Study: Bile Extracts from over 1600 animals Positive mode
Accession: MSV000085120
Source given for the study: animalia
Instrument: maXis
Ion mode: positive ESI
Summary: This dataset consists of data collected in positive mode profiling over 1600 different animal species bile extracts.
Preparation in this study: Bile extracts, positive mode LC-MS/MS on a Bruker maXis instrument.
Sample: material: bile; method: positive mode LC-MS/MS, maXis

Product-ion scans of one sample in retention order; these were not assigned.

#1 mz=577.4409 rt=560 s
质荷比 | 相对强度
135.0042 | 191
197.0757 | 135
225.1107 | 357
261.1489 | 193
262.1487 | 161
263.1555 | 370
265.1420 | 153
291.1217 | 247
291.1559 | 485
291.1920 | 2217
292.1937 | 537
293.1948 | 308
318.2071 | 132
574.4341 | 140
574.4797 | 188
575.3036 | 134
575.4364 | 821
577.4418 | 9999

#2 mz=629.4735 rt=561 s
质荷比 | 相对强度
315.1562 | 322
317.1696 | 9999
318.1744 | 1765
319.1784 | 283
333.2029 | 410
627.4630 | 272
629.4730 | 1505

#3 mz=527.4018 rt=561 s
质荷比 | 相对强度
107.0858 | 358
200.9530 | 951
215.1064 | 4907
216.1063 | 1620
217.1148 | 1374
243.0698 | 349
243.1385 | 2326
245.1446 | 489
252.8794 | 336
255.0648 | 327
256.1292 | 336
305.1530 | 384
335.2697 | 336
335.2952 | 375
457.3629 | 410
524.4290 | 681
525.2858 | 449
525.4498 | 9999

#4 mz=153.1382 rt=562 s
质荷比 | 相对强度
96.0819 | 1089
108.0655 | 396
111.0815 | 386
123.0953 | 391
125.1076 | 730
137.1087 | 1220
153.1409 | 9999

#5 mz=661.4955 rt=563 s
质荷比 | 相对强度
317.1680 | 803
318.1729 | 571
319.1805 | 557
333.1037 | 547
333.1630 | 1606
333.2112 | 619
347.1811 | 2187
347.2201 | 1031
349.1338 | 615
349.1997 | 4482
375.1882 | 649
375.2353 | 1045
377.2027 | 712
377.2266 | 1181
389.2466 | 547
658.4476 | 1050
659.4888 | 6777
661.4935 | 9999

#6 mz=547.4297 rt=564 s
质荷比 | 相对强度
193.0142 | 440
233.1186 | 474
249.1455 | 9999
250.1484 | 1251
305.1351 | 660
545.4102 | 524
545.4745 | 310
547.4304 | 1551

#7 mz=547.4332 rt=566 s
质荷比 | 相对强度
152.1180 | 227
193.0112 | 588
216.9176 | 725
218.9164 | 350
226.9480 | 266
249.1462 | 9999
250.1503 | 1438
251.1563 | 342
264.2621 | 238
305.1379 | 537
545.3873 | 279
545.4142 | 350
545.4597 | 320
547.4348 | 1317

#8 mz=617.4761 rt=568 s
质荷比 | 相对强度
216.9215 | 772
226.9540 | 219
303.1513 | 206
315.1596 | 233
316.1638 | 269
331.1709 | 404
333.2033 | 9999
334.2045 | 1529
335.2125 | 438
361.2203 | 203
560.4980 | 422
561.5168 | 208
615.4402 | 740
615.4841 | 630
617.4740 | 2844

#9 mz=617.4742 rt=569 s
质荷比 | 相对强度
331.1862 | 309
333.2021 | 9999
334.2048 | 1776
335.2100 | 240
615.4647 | 377
617.4709 | 1027

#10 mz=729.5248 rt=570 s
质荷比 | 相对强度
163.1139 | 547
184.0743 | 618
401.2252 | 522
403.2537 | 706
415.2007 | 993
417.2226 | 3947
418.2309 | 802
419.2224 | 654
443.2492 | 487
444.2817 | 447
445.2060 | 495
445.2614 | 1021
447.2733 | 766
475.3127 | 530
527.4102 | 606
685.4249 | 431
727.5239 | 1747
729.5208 | 9999

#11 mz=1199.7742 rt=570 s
质荷比 | 相对强度
219.1815 | 126
354.9174 | 131
539.3941 | 134
563.1053 | 126
619.2783 | 188
1197.7810 | 807
1199.7839 | 9999

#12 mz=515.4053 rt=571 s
质荷比 | 相对强度
133.0912 | 653
175.1462 | 451
200.1134 | 699
231.1335 | 9999
232.1394 | 1822
433.2645 | 496
512.4985 | 549
515.4052 | 5292

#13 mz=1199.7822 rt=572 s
质荷比 | 相对强度
226.9556 | 368
540.9268 | 239
729.2845 | 180
1197.7042 | 236
1197.7550 | 368
1199.7726 | 9999

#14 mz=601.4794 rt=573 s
质荷比 | 相对强度
158.9671 | 251
200.9522 | 757
226.9556 | 236
261.1438 | 9999
262.1469 | 1343
270.9767 | 203
275.1636 | 251
289.1615 | 297
291.1624 | 529
315.1883 | 348
317.1667 | 442
333.1974 | 617
411.3618 | 229
598.5005 | 203
599.4113 | 231
599.4744 | 533
599.5240 | 365
601.4770 | 2673

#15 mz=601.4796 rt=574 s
质荷比 | 相对强度
151.1091 | 259
158.9686 | 365
200.9484 | 544
226.9539 | 240
261.1464 | 9999
262.1520 | 1598
263.1375 | 388
275.1452 | 274
275.1668 | 396
289.1677 | 230
291.1465 | 445
292.1578 | 293
315.1837 | 455
317.1740 | 491
333.2023 | 474
411.3414 | 369
599.4630 | 659
601.4784 | 2315

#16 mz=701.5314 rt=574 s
质荷比 | 相对强度
184.0736 | 781
226.9523 | 2946
385.2376 | 660
389.2292 | 1122
391.2413 | 547
401.2271 | 2871
402.2339 | 742
415.2404 | 911
417.2626 | 9999
418.2601 | 2187
419.2396 | 691
562.5056 | 1015
563.5128 | 637
634.4802 | 632
698.5248 | 544
699.5101 | 2644
699.5599 | 2385
701.5255 | 3713

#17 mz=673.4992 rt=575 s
质荷比 | 相对强度
135.0039 | 774
200.9541 | 1196
216.9245 | 1306
333.1663 | 1929
342.8706 | 569
359.1893 | 602
359.2276 | 819
361.2362 | 737
363.2141 | 1204
387.2173 | 1061
387.2506 | 655
389.2245 | 2052
391.2407 | 1470
415.2415 | 671
417.2607 | 5532
418.2646 | 1016
671.4802 | 2988
673.4961 | 9999

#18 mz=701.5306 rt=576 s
质荷比 | 相对强度
158.9574 | 654
184.0717 | 1144
226.9508 | 6288
391.2255 | 704
391.2477 | 1058
401.2249 | 2007
415.2461 | 1999
417.2555 | 9999
418.2707 | 3730
419.2333 | 852
562.5212 | 696
645.3636 | 3664
646.3246 | 825
646.3700 | 1525
699.4283 | 704
699.5178 | 3266
699.5670 | 2827
701.5245 | 4211

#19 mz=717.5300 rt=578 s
质荷比 | 相对强度
216.9084 | 1078
226.9497 | 2602
333.2108 | 961
375.2161 | 1484
377.2102 | 1000
401.2296 | 922
402.2248 | 1296
405.2248 | 976
417.2662 | 1406
431.2120 | 1156
431.2491 | 2102
433.1994 | 1110
433.2561 | 5537
434.2502 | 2898
714.5156 | 1859
715.4706 | 1828
715.5189 | 4694
717.5333 | 9999

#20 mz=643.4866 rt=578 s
质荷比 | 相对强度
200.9522 | 438
216.9170 | 540
226.9580 | 457
301.1376 | 1372
302.1415 | 451
303.1451 | 675
315.1559 | 428
317.1713 | 9999
318.1679 | 2051
319.1772 | 895
333.2039 | 3061
359.2233 | 843
361.1877 | 553
574.5170 | 1376
575.5253 | 484
641.4725 | 1119
641.5328 | 514
643.4953 | 2489

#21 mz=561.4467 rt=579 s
质荷比 | 相对强度
217.1180 | 227
249.1450 | 9999
250.1488 | 1421
561.4422 | 1111

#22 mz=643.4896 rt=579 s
质荷比 | 相对强度
216.9224 | 994
301.1374 | 1348
303.1499 | 645
317.0905 | 807
317.1732 | 9999
318.1746 | 1897
329.2106 | 968
331.1817 | 715
333.2031 | 4216
334.2066 | 955
359.1851 | 702
359.2228 | 645
385.2461 | 532
574.4449 | 489
574.5008 | 1251
575.5226 | 624
641.4613 | 1753
643.4908 | 2800

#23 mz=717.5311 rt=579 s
质荷比 | 相对强度
226.9531 | 6790
267.1034 | 1341
281.1668 | 1353
333.2134 | 1665
377.2233 | 2575
401.2301 | 3725
402.1770 | 2144
402.2283 | 3042
403.2512 | 2492
417.2488 | 1977
431.2458 | 3508
432.2331 | 1317
433.2469 | 9999
434.2522 | 3246
649.4739 | 1473
714.5276 | 3485
715.4315 | 1736
715.5226 | 4336

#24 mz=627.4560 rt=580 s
质荷比 | 相对强度
135.0011 | 396
158.9647 | 1849
216.9258 | 2023
218.9181 | 1045
226.9537 | 3967
249.1475 | 1626
315.1555 | 9999
316.1595 | 2029
317.1629 | 1584
318.1681 | 390
345.1985 | 1128
561.4088 | 352
562.5155 | 741
625.2958 | 441
625.4470 | 485
625.4968 | 364
625.5498 | 402
627.4530 | 2619

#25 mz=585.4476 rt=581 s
质荷比 | 相对强度
134.9978 | 710
158.9687 | 1028
175.0294 | 466
200.9534 | 1141
226.9512 | 619
233.1156 | 4021
261.1406 | 585
276.1753 | 539
277.1736 | 500
301.1708 | 500
303.1819 | 653
421.2282 | 551
529.3730 | 835
530.3904 | 835
583.4056 | 483
583.4416 | 585
583.4890 | 557
585.4430 | 9999

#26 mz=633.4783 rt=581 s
质荷比 | 相对强度
158.9639 | 3355
176.0672 | 725
225.0985 | 815
226.9527 | 9999
249.1497 | 885
294.9425 | 667
317.1734 | 699
318.1813 | 725
319.1776 | 1501
321.2137 | 641
333.1986 | 1950
346.2031 | 706
574.5276 | 923
630.4714 | 1264
631.3231 | 1257
631.3703 | 744
631.4510 | 5331
631.4843 | 5331

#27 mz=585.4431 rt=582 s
质荷比 | 相对强度
135.0059 | 703
158.9655 | 1030
217.0902 | 623
226.9525 | 1438
231.1042 | 583
233.1118 | 2788
243.9427 | 751
244.9749 | 782
245.1331 | 575
247.1150 | 991
255.0545 | 591
269.1264 | 791
303.1830 | 926
303.2080 | 719
315.1805 | 607
583.4518 | 878
583.4920 | 1102
585.4465 | 9999

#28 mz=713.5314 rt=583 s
质荷比 | 相对强度
134.9991 | 402
226.9618 | 476
399.2115 | 578
401.2274 | 9999
402.2263 | 2381
403.2322 | 1208
417.2366 | 395
417.2649 | 407
427.2477 | 456
429.2654 | 794
431.2307 | 859
431.2584 | 881
432.2425 | 479
433.2333 | 434
574.4797 | 397
711.4807 | 486
711.5381 | 511
713.5329 | 4668

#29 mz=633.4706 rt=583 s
质荷比 | 相对强度
158.9635 | 5691
225.1030 | 1278
226.9092 | 944
226.9487 | 9999
227.9545 | 1249
283.2560 | 785
294.9351 | 777
319.1929 | 2571
320.1971 | 951
333.1597 | 1431
333.2043 | 9912
334.2026 | 2113
347.2124 | 973
349.1909 | 951
630.4796 | 842
630.5091 | 915
631.3488 | 857
631.4548 | 6896

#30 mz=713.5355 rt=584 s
质荷比 | 相对强度
216.9269 | 530
218.9189 | 296
226.9509 | 779
317.1659 | 549
399.2155 | 507
401.2263 | 9999
402.2314 | 2116
403.1923 | 379
403.2405 | 512
417.2278 | 288
429.2102 | 305
429.2642 | 394
431.2374 | 685
433.2196 | 416
647.4618 | 404
711.4763 | 389
711.5265 | 791
713.5275 | 3874

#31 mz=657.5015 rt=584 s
质荷比 | 相对强度
200.9478 | 1036
216.9229 | 670
226.9552 | 830
315.1600 | 2362
316.1561 | 557
317.1697 | 9999
318.1668 | 1515
333.2056 | 1759
343.1831 | 677
345.2001 | 571
347.2126 | 479
349.1920 | 539
361.2331 | 1528
373.2407 | 585
401.2589 | 1227
655.4373 | 568
655.5418 | 1958
657.5006 | 4040

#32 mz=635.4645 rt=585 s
质荷比 | 相对强度
158.9648 | 2422
159.9716 | 196
200.9526 | 205
225.1109 | 2092
226.1103 | 243
226.9529 | 4797
283.2614 | 1273
294.9545 | 185
311.2924 | 1304
321.1990 | 287
333.2002 | 727
334.2090 | 799
362.9305 | 320
433.3102 | 269
433.3504 | 514
632.4553 | 427
633.4659 | 1346
635.4641 | 9999

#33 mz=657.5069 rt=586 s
质荷比 | 相对强度
200.9515 | 488
216.9155 | 601
226.9499 | 867
260.9533 | 334
315.1578 | 1171
317.1709 | 9999
318.1768 | 2075
319.1897 | 392
331.1666 | 339
333.2004 | 1346
345.2067 | 638
347.1815 | 337
349.2043 | 360
373.2331 | 413
375.2517 | 654
401.2629 | 684
655.5377 | 1523
657.5014 | 3938

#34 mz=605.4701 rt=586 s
质荷比 | 相对强度
135.0008 | 652
158.9672 | 691
200.9514 | 3340
208.8934 | 748
216.9279 | 1122
233.1202 | 405
261.1565 | 383
262.2546 | 422
270.9504 | 392
283.1698 | 487
291.0869 | 431
291.1520 | 818
291.1925 | 1330
292.1765 | 687
333.2024 | 400
603.4172 | 865
603.4931 | 1688
605.4780 | 9999

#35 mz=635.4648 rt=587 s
质荷比 | 相对强度
158.9635 | 3398
216.9291 | 402
225.1051 | 2632
226.1162 | 472
226.9532 | 6479
283.2639 | 2832
294.9265 | 369
311.2978 | 1966
312.2958 | 436
319.1927 | 419
327.2032 | 546
333.1968 | 1193
334.2039 | 1183
632.4253 | 442
632.5052 | 848
633.4874 | 2218
633.5639 | 543
635.4662 | 9999

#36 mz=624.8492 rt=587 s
质荷比 | 相对强度
158.9662 | 2199
216.9241 | 2413
218.9099 | 782
226.9509 | 5385
289.9407 | 558
393.9723 | 561
415.9731 | 702
455.9853 | 431
475.9932 | 454
477.9977 | 943
539.9598 | 760
540.0009 | 1634
555.4157 | 641
558.0155 | 672
621.4955 | 542
621.8898 | 1233
622.0262 | 9999
623.0433 | 1950

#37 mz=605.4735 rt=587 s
质荷比 | 相对强度
135.0023 | 737
158.9687 | 649
200.9548 | 2120
216.9203 | 617
218.9266 | 367
226.9545 | 391
239.1563 | 423
263.1693 | 480
265.1337 | 512
272.1636 | 363
291.1422 | 480
291.1959 | 1817
292.1996 | 327
318.2113 | 842
319.1952 | 391
602.5082 | 508
603.4630 | 2390
605.4751 | 9999

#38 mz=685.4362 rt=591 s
质荷比 | 相对强度
685.1522 | 53
685.4344 | 9999

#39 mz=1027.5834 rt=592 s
质荷比 | 相对强度
158.9642 | 750
226.9508 | 2759
365.0452 | 332
365.1337 | 9999
366.1365 | 2265
367.1401 | 270
685.4379 | 684
686.4335 | 313

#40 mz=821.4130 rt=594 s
质荷比 | 相对强度
158.9651 | 446
216.9241 | 381
218.9143 | 270
226.9503 | 515
421.2386 | 430
685.2895 | 630
685.4349 | 9999
685.5209 | 206
686.4409 | 4846
687.4459 | 1105
705.3221 | 203

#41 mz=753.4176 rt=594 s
质荷比 | 相对强度
108.0952 | 256
158.9576 | 328
216.9227 | 1020
226.9491 | 506
467.2509 | 271
469.3017 | 602
615.4880 | 413
685.1887 | 361
685.2869 | 458
685.3413 | 1171
685.4348 | 9999
686.2520 | 268
686.3030 | 331
686.4301 | 4345
687.3968 | 975
687.4442 | 1222
688.4481 | 449
749.5764 | 361

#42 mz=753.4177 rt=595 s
质荷比 | 相对强度
146.9767 | 662
158.9603 | 1001
158.9784 | 834
184.0729 | 984
208.8921 | 795
216.8592 | 645
216.9197 | 3681
218.9216 | 1151
226.9525 | 1974
421.2369 | 645
470.2650 | 623
685.1875 | 623
685.3204 | 1129
685.4396 | 9999
686.3356 | 1095
686.4362 | 4843
687.4396 | 968
751.5511 | 679

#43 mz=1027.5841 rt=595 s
质荷比 | 相对强度
158.9634 | 342
216.9268 | 280
226.9492 | 1787
365.1335 | 9999
366.1353 | 1836
367.1398 | 373
685.4254 | 463
686.4400 | 558

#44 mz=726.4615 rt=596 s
质荷比 | 相对强度
588.5311 | 375
589.5304 | 245
685.2656 | 285
685.4319 | 9999
686.4335 | 4401
687.4379 | 1142

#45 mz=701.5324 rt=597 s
质荷比 | 相对强度
158.9654 | 702
184.0704 | 271
225.1068 | 246
226.9507 | 3120
232.9198 | 213
362.9225 | 346
389.2223 | 266
415.2332 | 424
416.2422 | 257
417.1320 | 227
417.2589 | 9999
418.1695 | 218
418.2130 | 839
418.2628 | 2357
419.2605 | 377
699.4843 | 568
699.5318 | 539
701.5308 | 3203

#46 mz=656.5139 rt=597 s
质荷比 | 相对强度
135.0030 | 445
158.9570 | 524
200.9398 | 485
216.9302 | 385
226.9503 | 695
317.1683 | 2375
319.1927 | 417
345.2023 | 648
371.2130 | 516
373.2325 | 640
399.2531 | 552
401.2565 | 608
585.4526 | 437
588.3913 | 746
588.5303 | 9999
589.5361 | 2959
590.5177 | 659
654.4850 | 385

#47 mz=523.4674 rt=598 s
质荷比 | 相对强度
135.0063 | 584
191.0618 | 530
226.9512 | 1144
260.9370 | 591
523.4664 | 9999

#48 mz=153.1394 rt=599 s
质荷比 | 相对强度
96.0807 | 769
111.0894 | 1081
125.1094 | 1186
128.8762 | 296
153.1367 | 9999

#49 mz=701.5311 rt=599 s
质荷比 | 相对强度
158.9632 | 1152
200.9460 | 337
216.9187 | 305
226.9523 | 3679
294.9365 | 448
333.1633 | 377
362.9296 | 465
389.2000 | 361
415.2417 | 444
416.2527 | 271
417.2055 | 1784
417.2580 | 9999
418.2635 | 2372
419.2736 | 316
697.5556 | 292
699.5015 | 548
699.5640 | 475
701.5302 | 3254

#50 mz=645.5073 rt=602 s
质荷比 | 相对强度
331.1909 | 647
333.2028 | 9999
334.2075 | 2401
335.2113 | 205
643.4932 | 505
645.5075 | 1182

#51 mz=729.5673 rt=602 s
质荷比 | 相对强度
216.9161 | 659
226.9542 | 835
401.2296 | 1676
402.2371 | 674
415.2431 | 688
417.2602 | 4382
418.2598 | 786
419.2682 | 435
685.2768 | 608
685.3311 | 1227
685.4360 | 9999
686.3170 | 487
686.4431 | 5639
687.4491 | 1623
726.4825 | 489
727.4540 | 466
727.5618 | 1448
729.5651 | 2274

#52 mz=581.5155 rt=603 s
质荷比 | 相对强度
106.0766 | 417
158.9661 | 1033
176.0670 | 322
189.1282 | 337
211.0988 | 754
226.9600 | 554
253.2597 | 318
262.0218 | 332
270.9815 | 441
311.2677 | 332
319.0440 | 436
581.5168 | 9999

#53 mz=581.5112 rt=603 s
质荷比 | 相对强度
107.9683 | 314
135.0079 | 388
158.9667 | 424
175.9572 | 544
177.0168 | 337
216.9257 | 434
226.9534 | 1213
244.9662 | 388
301.1727 | 314
321.1037 | 369
399.3136 | 337
579.4348 | 360
581.5087 | 9999

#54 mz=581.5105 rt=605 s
质荷比 | 相对强度
134.9993 | 255
158.9638 | 687
176.0612 | 492
185.0543 | 244
195.1318 | 290
216.9146 | 303
226.9550 | 453
243.9445 | 310
365.1313 | 359
374.9545 | 237
459.2503 | 237
581.5087 | 9999

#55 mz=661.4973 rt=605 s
质荷比 | 相对强度
135.0062 | 1315
158.9614 | 1072
216.9164 | 699
218.9232 | 706
226.9094 | 734
226.9491 | 1592
233.0769 | 831
239.0892 | 3191
266.1452 | 782
311.2821 | 734
319.1293 | 651
319.1852 | 1114
345.1990 | 630
349.1945 | 1335
375.2310 | 817
658.4883 | 831
659.4918 | 3391
661.4921 | 9999

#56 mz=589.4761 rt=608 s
质荷比 | 相对强度
135.0026 | 239
200.9600 | 330
216.9187 | 495
249.1446 | 9999
250.1487 | 1102
277.1752 | 1105
589.4777 | 1158

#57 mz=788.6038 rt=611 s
质荷比 | 相对强度
120.9834 | 820
124.0874 | 667
158.9684 | 667
176.0656 | 827
184.0666 | 2605
226.9432 | 3105
243.9395 | 688
418.2496 | 3147
420.2737 | 729
445.2573 | 799
501.3098 | 848
720.5223 | 1605
720.6027 | 9999
721.4995 | 966
721.6190 | 4599
722.6167 | 1876
785.5991 | 3315
786.5797 | 1174

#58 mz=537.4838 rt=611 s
质荷比 | 相对强度
135.0010 | 467
177.1294 | 342
196.0216 | 311
200.9514 | 1810
226.9565 | 316
256.2669 | 360
274.2842 | 320
481.5106 | 351
535.2807 | 347
535.4077 | 449
537.4780 | 9999

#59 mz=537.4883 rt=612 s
质荷比 | 相对强度
135.0017 | 628
197.9723 | 299
200.9488 | 879
226.9284 | 321
282.2757 | 439
283.2736 | 391
355.2773 | 330
537.4845 | 9999

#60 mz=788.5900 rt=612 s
质荷比 | 相对强度
184.0706 | 744
200.9584 | 558
216.9202 | 849
218.9099 | 558
226.9261 | 635
226.9529 | 2108
243.9408 | 577
418.2475 | 1468
419.2580 | 648
501.3111 | 1039
502.3218 | 635
720.4972 | 992
720.6119 | 9999
721.6161 | 3596
722.6308 | 1318
785.6026 | 1047
786.5676 | 961
786.6147 | 818
